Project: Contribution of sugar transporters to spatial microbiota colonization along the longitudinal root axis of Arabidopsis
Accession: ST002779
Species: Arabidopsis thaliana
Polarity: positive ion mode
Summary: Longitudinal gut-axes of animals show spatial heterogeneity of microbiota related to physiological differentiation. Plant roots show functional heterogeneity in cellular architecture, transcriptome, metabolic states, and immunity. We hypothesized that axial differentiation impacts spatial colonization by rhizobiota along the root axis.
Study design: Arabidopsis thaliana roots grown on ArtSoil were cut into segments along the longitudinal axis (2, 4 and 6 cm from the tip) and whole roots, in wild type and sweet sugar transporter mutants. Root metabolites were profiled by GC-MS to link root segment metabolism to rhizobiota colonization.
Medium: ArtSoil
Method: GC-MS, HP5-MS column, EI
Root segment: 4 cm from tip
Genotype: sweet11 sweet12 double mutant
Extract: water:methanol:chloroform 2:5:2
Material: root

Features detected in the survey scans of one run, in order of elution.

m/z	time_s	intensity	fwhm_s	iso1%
82.1	778	2.1e3	2	-
67.0	778	2.0e3	5	-
161.0	778	1.4e3	3	-
245.0	778	1.3e3	2	-
362.2	778	1.2e3	2	-
124.1	778	1.1e3	3	-
160.0	778	5.5e3	2	-
81.0	778	2.2e3	3	-
96.0	778	2.2e3	3	-
95.0	778	2.0e3	3	-
109.0	778	2.0e3	2	-
231.1	778	1.8e3	2	-
151.0	778	1.6e3	3	-
157.0	778	1.2e3	3	-
102.0	778	1.6e3	3	-
232.0	779	1.3e3	2	-
257.0	779	1.5e3	2	-
243.0	779	1.1e3	3	-
360.1	779	1.7e3	2	36
347.0	779	1.1e3	1	-
345.1	779	4.9e3	2	-
255.0	779	4.4e3	2	-
346.1	779	1.9e3	2	-
256.0	779	1.7e3	2	-
309.1	780	1.8e3	2	26
307.1	780	1.3e3	2	-
319.1	780	1.0e3	3	-
113.1	781	3.8e3	2	-
84.0	781	1.5e3	2	-
98.0	781	1.5e3	2	-
114.0	781	3.1e3	2	-
86.0	781	1.9e3	3	-
267.0	781	1.2e3	2	-
101.0	782	2.4e3	3	-
142.0	782	1.5e3	2	-
191.0	782	6.9e3	2	21
129.0	782	5.9e3	2	-
143.0	782	2.4e3	2	-
155.0	782	2.0e3	2	-
116.0	782	1.8e3	2	-
161.0	782	1.8e3	1	-
190.0	782	1.4e3	2	-
171.0	782	1.4e3	2	-
231.0	782	1.1e3	1	25
189.0	782	4.9e3	2	-
243.1	782	3.2e3	3	-
244.0	782	1.1e3	3	-
245.0	782	1.0e3	2	-
260.1	783	3.4e3	2	25
242.2	784	7.2e3	2	-
70.0	784	2.4e3	3	-
157.0	784	2.0e3	4	-
341.0	784	1.8e3	3	-
95.9	784	1.2e3	20	-
207.0	784	5.9e3	3	-
295.0	784	4.6e3	2	33
281.0	784	3.6e3	2	-
355.0	784	1.4e3	2	24
282.0	784	1.2e3	2	-
369.1	785	2.0e3	2	39
207.9	785	1.6e3	3	-
297.0	785	1.5e3	1	-
269.0	786	1.3e3	2	27
173.0	786	1.3e3	2	-
212.1	788	5.8e3	6	-
169.0	788	1.5e3	3	-
141.0	788	1.9e3	4	-
165.0	788	1.3e3	7	-
152.0	788	1.2e3	6	-
153.0	788	1.7e3	6	-
154.0	788	1.3e3	3	-
213.1	789	1.3e3	6	-
167.0	789	1.1e3	3	-
285.2	790	1.1e3	3	-
416.2	791	3.3e3	2	44
313.0	791	1.6e3	1	35
430.1	792	1.5e3	2	-
299.0	793	1.8e3	2	30
304.0	795	2.2e3	2	-
83.0	795	1.6e3	2	-
208.9	795	1.1e3	3	-
72.1	795	5.0e3	3	-
305.1	795	4.2e3	2	-
115.0	795	3.5e3	3	-
132.0	795	3.4e3	3	-
177.0	795	2.6e3	2	22
135.0	795	2.6e3	3	-
158.0	795	2.3e3	2	-
231.0	795	2.0e3	2	-
84.0	795	1.8e3	3	-
202.1	795	1.8e3	2	-
153.0	795	1.8e3	3	-
139.1	795	1.7e3	1	-
222.0	795	1.7e3	2	-
81.0	795	1.7e3	3	-
93.0	795	1.6e3	3	-
292.1	795	1.6e3	2	-
114.0	795	1.6e3	3	-
170.0	795	1.5e3	3	-
201.0	795	1.4e3	3	-
